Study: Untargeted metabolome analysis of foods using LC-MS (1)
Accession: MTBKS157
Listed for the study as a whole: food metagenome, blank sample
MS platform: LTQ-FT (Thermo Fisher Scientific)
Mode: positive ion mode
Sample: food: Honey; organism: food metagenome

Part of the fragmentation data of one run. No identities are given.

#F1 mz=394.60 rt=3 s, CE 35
195.6529(1000)

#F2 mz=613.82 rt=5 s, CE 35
556.8641(1000)

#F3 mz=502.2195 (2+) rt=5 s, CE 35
386.5090(1000)
959.5273(997)

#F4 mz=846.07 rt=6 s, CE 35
592.6862(766)
806.7303(1000)
809.9103(855)

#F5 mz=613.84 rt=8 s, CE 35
397.3772(1000)

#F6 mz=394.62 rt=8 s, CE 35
362.4672(1000)

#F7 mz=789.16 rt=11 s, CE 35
382.3421(1000)

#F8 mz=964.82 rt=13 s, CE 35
323.8427(1000)
506.8976(189)

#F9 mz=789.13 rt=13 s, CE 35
470.1455(492)
583.6778(1000)
598.9233(515)

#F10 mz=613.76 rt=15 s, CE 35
457.7929(1000)

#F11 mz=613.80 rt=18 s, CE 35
611.8929(1000)

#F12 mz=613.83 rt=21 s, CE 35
375.6133(1000)

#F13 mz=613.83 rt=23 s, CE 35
598.3646(1000)

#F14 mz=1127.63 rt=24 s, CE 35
543.9240(1000)
792.3169(365)

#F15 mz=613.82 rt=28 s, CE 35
184.0896(1000)
187.9253(490)

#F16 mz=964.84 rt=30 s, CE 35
570.8447(1000)

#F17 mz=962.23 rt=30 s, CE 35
681.5574(1000)

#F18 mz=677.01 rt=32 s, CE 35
282.0778(1000)

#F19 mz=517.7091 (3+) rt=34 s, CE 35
233.6183(105)
456.7762(219)
609.5310(1000)
945.1975(371)
1026.7666(426)

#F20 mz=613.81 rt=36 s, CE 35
359.2224(1000)

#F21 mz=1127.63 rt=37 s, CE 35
607.9764(1000)
1050.3247(265)

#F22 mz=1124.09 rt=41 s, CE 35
558.0253(1000)
681.6305(284)

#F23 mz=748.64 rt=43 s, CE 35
209.3880(468)
413.2438(1000)
659.2579(602)

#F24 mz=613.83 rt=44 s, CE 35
236.9080(1000)

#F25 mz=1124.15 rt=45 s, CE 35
566.0709(438)
606.0618(1000)
689.3912(699)

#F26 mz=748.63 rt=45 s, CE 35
367.1024(1000)
381.9913(215)

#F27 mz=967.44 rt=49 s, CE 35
273.3595(1000)

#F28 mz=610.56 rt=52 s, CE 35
288.7145(617)
555.5621(1000)

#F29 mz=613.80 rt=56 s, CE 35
507.7402(1000)

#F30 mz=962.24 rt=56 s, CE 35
593.0944(1000)
